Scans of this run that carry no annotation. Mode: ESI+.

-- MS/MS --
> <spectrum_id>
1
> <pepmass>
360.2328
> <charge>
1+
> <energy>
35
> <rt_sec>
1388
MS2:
  [114.123, 3]
  [118.138, 3]
  [124.038, 3]
  [130.057, 8]
  [132.175, 20]
  [146.059, 5]
  [159.134, 44]
  [169.180, 3]
  [169.997, 5]
  [185.044, 19]
  [187.004, 23]
  [188.081, 69]
  [205.079, 37]
  [213.168, 2]
  [231.116, 50]
  [255.143, 26]
  [256.198, 12]
  [273.273, 100]
  [283.045, 3]
  [284.132, 2]
  [301.113, 14]
  [314.221, 5]

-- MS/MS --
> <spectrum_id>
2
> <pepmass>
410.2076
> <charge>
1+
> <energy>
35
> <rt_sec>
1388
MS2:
  [357.036, 1]
  [375.142, 2]
  [392.305, 16]
  [392.923, 100]

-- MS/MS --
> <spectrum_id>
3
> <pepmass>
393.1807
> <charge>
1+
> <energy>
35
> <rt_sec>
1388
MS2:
  [126.993, 9]
  [144.955, 56]
  [146.050, 4]
  [179.085, 1]
  [187.068, 2]
  [216.153, 1]
  [229.098, 2]
  [231.060, 3]
  [247.298, 1]
  [249.060, 2]
  [267.084, 1]
  [272.105, 3]
  [339.066, 4]
  [347.215, 1]
  [349.227, 1]
  [356.983, 28]
  [357.829, 3]
  [374.932, 100]
  [376.168, 12]
  [379.376, 1]
  [384.390, 12]
  [385.158, 2]

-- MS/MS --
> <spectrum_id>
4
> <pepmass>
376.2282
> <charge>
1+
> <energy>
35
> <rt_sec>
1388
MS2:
  [130.133, 3]
  [157.092, 5]
  [158.096, 3]
  [175.058, 14]
  [203.132, 8]
  [221.130, 8]
  [231.062, 1]
  [232.080, 1]
  [289.211, 1]
  [299.119, 3]
  [314.361, 1]
  [317.192, 100]
  [358.081, 4]

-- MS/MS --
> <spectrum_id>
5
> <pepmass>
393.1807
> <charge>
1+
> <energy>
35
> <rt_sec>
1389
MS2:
  [127.020, 26]
  [144.971, 100]
  [186.987, 3]
  [213.108, 1]
  [231.089, 5]
  [248.991, 3]
  [339.147, 8]
  [356.929, 39]
  [373.406, 1]
  [374.933, 69]

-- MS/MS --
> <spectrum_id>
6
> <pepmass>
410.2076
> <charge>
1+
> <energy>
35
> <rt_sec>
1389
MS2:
  [357.005, 1]
  [375.010, 2]
  [392.317, 13]
  [392.921, 100]

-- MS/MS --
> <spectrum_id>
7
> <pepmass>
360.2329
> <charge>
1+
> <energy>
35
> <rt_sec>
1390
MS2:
  [114.132, 3]
  [118.037, 3]
  [130.068, 12]
  [132.059, 21]
  [146.141, 6]
  [159.101, 44]
  [169.075, 4]
  [170.081, 2]
  [185.034, 21]
  [187.089, 22]
  [188.066, 66]
  [205.004, 31]
  [213.246, 3]
  [226.254, 2]
  [229.224, 2]
  [231.089, 44]
  [255.172, 30]
  [256.156, 14]
  [273.170, 100]
  [283.175, 5]
  [301.254, 14]
  [314.353, 4]

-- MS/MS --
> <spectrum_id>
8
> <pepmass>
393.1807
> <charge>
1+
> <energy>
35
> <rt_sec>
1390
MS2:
  [127.086, 21]
  [144.978, 73]
  [145.970, 4]
  [186.875, 2]
  [229.084, 2]
  [231.198, 2]
  [248.907, 3]
  [264.965, 1]
  [273.183, 2]
  [335.299, 2]
  [338.983, 5]
  [339.931, 1]
  [347.147, 2]
  [348.205, 2]
  [356.355, 7]
  [356.989, 34]
  [357.934, 4]
  [374.964, 100]
  [376.070, 11]
  [379.215, 3]
  [384.184, 6]
  [385.020, 3]

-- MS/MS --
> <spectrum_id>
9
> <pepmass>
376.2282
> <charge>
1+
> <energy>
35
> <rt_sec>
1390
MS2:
  [130.115, 2]
  [157.132, 4]
  [158.179, 2]
  [175.021, 13]
  [203.115, 7]
  [221.091, 8]
  [230.956, 1]
  [232.186, 1]
  [289.331, 1]
  [299.230, 2]
  [314.180, 1]
  [317.151, 100]
  [358.074, 3]

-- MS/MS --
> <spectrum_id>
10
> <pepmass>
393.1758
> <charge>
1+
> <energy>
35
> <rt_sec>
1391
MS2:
  [127.071, 25]
  [144.998, 100]
  [187.038, 4]
  [213.020, 2]
  [231.000, 5]
  [249.140, 2]
  [339.049, 8]
  [356.423, 4]
  [357.094, 35]
  [374.922, 65]

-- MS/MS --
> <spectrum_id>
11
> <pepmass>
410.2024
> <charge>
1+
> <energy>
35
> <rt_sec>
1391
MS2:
  [145.007, 1]
  [356.944, 1]
  [374.979, 2]
  [392.293, 18]
  [392.936, 100]

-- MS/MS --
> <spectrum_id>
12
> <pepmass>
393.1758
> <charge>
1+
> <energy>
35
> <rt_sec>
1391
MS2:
  [127.105, 18]
  [144.974, 77]
  [145.994, 3]
  [187.159, 3]
  [213.107, 2]
  [230.019, 2]
  [231.126, 4]
  [249.003, 3]
  [259.229, 1]
  [306.382, 2]
  [338.718, 3]
  [339.324, 5]
  [347.284, 2]
  [356.962, 38]
  [358.127, 6]
  [364.245, 1]
  [365.342, 2]
  [373.378, 2]
  [374.969, 100]
  [376.063, 14]
  [379.368, 8]
  [385.303, 3]

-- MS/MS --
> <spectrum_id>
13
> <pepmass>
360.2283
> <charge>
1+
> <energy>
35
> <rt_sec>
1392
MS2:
  [114.114, 5]
  [118.153, 4]
  [130.116, 17]
  [132.060, 17]
  [146.094, 8]
  [159.144, 42]
  [170.028, 5]
  [185.125, 13]
  [187.073, 21]
  [188.156, 63]
  [200.150, 4]
  [205.167, 28]
  [213.168, 5]
  [226.227, 8]
  [229.217, 5]
  [231.139, 31]
  [255.146, 46]
  [256.270, 32]
  [273.170, 100]
  [283.208, 5]
  [301.160, 15]
  [314.139, 8]

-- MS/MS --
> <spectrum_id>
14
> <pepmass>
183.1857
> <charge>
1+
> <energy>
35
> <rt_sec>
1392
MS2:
  [74.097, 13]
  [75.023, 9]
  [101.083, 99]
  [102.086, 100]

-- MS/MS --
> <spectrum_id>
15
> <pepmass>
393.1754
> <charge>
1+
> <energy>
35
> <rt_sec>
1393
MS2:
  [126.991, 26]
  [144.977, 100]
  [187.035, 4]
  [213.025, 1]
  [231.044, 5]
  [235.182, 1]
  [248.989, 4]
  [339.173, 6]
  [357.048, 47]
  [374.377, 12]
  [375.050, 61]

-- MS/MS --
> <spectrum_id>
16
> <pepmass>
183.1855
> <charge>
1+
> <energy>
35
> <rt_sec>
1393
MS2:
  [74.042, 13]
  [101.098, 100]
  [102.106, 94]

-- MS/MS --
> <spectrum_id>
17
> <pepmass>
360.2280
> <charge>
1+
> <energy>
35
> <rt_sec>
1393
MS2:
  [114.113, 4]
  [118.055, 4]
  [130.057, 14]
  [132.060, 15]
  [144.164, 4]
  [146.173, 6]
  [159.160, 42]
  [169.183, 4]
  [185.109, 12]
  [187.045, 18]
  [188.068, 66]
  [200.166, 4]
  [205.154, 29]
  [210.177, 5]
  [213.250, 4]
  [226.161, 11]
  [231.111, 21]
  [255.167, 45]
  [256.227, 33]
  [273.161, 100]
  [301.204, 16]
  [314.280, 12]

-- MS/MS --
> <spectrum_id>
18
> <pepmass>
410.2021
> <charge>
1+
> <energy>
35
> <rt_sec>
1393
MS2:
  [144.985, 1]
  [357.143, 1]
  [375.097, 2]
  [392.401, 26]
  [393.024, 100]
  [400.494, 2]
  [401.308, 2]

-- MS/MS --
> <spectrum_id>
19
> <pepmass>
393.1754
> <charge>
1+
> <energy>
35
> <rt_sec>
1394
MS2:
  [127.079, 14]
  [128.146, 8]
  [144.958, 51]
  [146.022, 34]
  [183.043, 9]
  [211.137, 7]
  [229.089, 18]
  [247.035, 19]
  [272.234, 4]
  [319.321, 4]
  [348.319, 7]
  [350.285, 5]
  [357.198, 6]
  [358.102, 35]
  [364.371, 6]
  [371.725, 6]
  [375.122, 45]
  [376.105, 100]
  [379.405, 11]
  [380.167, 10]
  [385.239, 14]
  [388.725, 3]

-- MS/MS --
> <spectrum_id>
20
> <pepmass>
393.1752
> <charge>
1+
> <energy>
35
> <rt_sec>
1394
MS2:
  [127.065, 28]
  [145.002, 100]
  [149.122, 1]
  [187.163, 4]
  [213.229, 1]
  [230.919, 5]
  [235.036, 1]
  [248.965, 3]
  [338.314, 1]
  [339.184, 6]
  [356.946, 44]
  [374.271, 10]
  [374.975, 69]

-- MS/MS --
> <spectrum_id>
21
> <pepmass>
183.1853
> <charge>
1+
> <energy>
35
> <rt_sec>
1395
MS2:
  [74.058, 15]
  [75.043, 10]
  [102.083, 100]

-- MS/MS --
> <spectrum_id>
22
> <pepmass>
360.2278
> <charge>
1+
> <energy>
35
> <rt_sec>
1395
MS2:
  [114.067, 4]
  [130.085, 12]
  [132.157, 17]
  [144.100, 3]
  [146.059, 8]
  [159.133, 41]
  [170.218, 3]
  [185.200, 6]
  [187.102, 14]
  [188.081, 64]
  [200.203, 3]
  [205.103, 20]
  [210.159, 3]
  [213.157, 6]
  [226.135, 9]
  [227.271, 4]
  [231.185, 16]
  [255.232, 51]
  [256.171, 34]
  [273.161, 100]
  [301.231, 9]
  [314.317, 11]

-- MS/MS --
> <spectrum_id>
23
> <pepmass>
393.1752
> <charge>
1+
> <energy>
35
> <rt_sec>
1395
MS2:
  [126.946, 6]
  [129.167, 6]
  [145.007, 18]
  [146.033, 4]
  [146.976, 5]
  [213.031, 6]
  [229.070, 3]
  [230.228, 5]
  [230.984, 25]
  [247.303, 2]
  [249.074, 36]
  [266.061, 3]
  [333.211, 3]
  [340.959, 4]
  [357.150, 5]
  [358.284, 5]
  [359.183, 10]
  [375.406, 7]
  [376.221, 41]
  [376.875, 100]
  [381.303, 3]
  [386.278, 5]

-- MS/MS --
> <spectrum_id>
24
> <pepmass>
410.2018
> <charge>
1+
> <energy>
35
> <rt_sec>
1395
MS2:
  [374.912, 1]
  [392.257, 12]
  [392.946, 100]
  [399.934, 5]
  [400.830, 19]
  [401.873, 4]

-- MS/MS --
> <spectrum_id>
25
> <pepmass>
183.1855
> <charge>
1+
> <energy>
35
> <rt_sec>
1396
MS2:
  [74.068, 11]
  [101.064, 100]
  [102.178, 7]

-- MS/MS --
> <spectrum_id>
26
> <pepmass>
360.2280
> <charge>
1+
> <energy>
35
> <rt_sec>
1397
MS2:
  [130.119, 16]
  [132.094, 17]
  [144.162, 3]
  [146.023, 8]
  [159.103, 44]
  [170.165, 4]
  [185.101, 9]
  [188.062, 62]
  [196.139, 4]
  [200.195, 4]
  [205.055, 19]
  [213.159, 5]
  [226.177, 12]
  [229.259, 8]
  [231.171, 14]
  [238.164, 4]
  [255.196, 49]
  [256.194, 38]
  [273.177, 100]
  [283.221, 3]
  [301.174, 13]
  [314.295, 10]

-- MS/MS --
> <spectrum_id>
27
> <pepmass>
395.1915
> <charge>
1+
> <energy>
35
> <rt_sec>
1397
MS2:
  [127.013, 3]
  [129.034, 6]
  [145.023, 4]
  [147.092, 3]
  [212.884, 2]
  [230.936, 23]
  [248.961, 39]
  [333.118, 2]
  [341.201, 2]
  [358.386, 2]
  [359.096, 3]
  [374.663, 1]
  [376.154, 29]
  [376.819, 100]

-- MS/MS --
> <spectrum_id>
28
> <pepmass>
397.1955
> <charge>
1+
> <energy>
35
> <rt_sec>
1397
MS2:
  [121.115, 6]
  [127.068, 5]
  [129.143, 7]
  [149.191, 13]
  [167.166, 3]
  [213.049, 3]
  [230.922, 32]
  [232.069, 2]
  [233.142, 7]
  [248.922, 41]
  [250.815, 18]
  [257.213, 2]
  [275.164, 3]
  [313.263, 3]
  [335.105, 4]
  [358.368, 2]
  [358.989, 5]
  [361.193, 3]
  [376.143, 30]
  [376.816, 100]
  [377.775, 8]
  [378.834, 63]

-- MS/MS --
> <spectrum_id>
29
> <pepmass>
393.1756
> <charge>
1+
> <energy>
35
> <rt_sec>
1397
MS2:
  [127.140, 23]
  [145.017, 73]
  [215.180, 6]
  [229.220, 4]
  [230.964, 5]
  [237.246, 4]
  [249.096, 4]
  [264.155, 6]
  [271.208, 8]
  [272.313, 5]
  [289.152, 4]
  [325.060, 5]
  [330.208, 4]
  [339.074, 5]
  [356.868, 33]
  [363.240, 4]
  [364.253, 6]
  [374.817, 100]
  [376.214, 5]
  [379.343, 7]
  [383.920, 8]
  [384.783, 4]

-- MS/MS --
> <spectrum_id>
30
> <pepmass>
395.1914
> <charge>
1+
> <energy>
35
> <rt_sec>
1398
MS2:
  [127.147, 3]
  [128.971, 5]
  [144.965, 4]
  [146.146, 3]
  [147.114, 4]
  [230.948, 23]
  [248.897, 37]
  [333.199, 2]
  [341.120, 2]
  [358.085, 3]
  [359.036, 4]
  [375.370, 4]
  [376.262, 37]
  [376.864, 100]

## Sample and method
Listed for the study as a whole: Physcomitrium patens, blank sample
Mass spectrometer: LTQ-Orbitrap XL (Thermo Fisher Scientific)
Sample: strain: Gransden; tissue: gametophore; organism: Physcomitrium patens
Data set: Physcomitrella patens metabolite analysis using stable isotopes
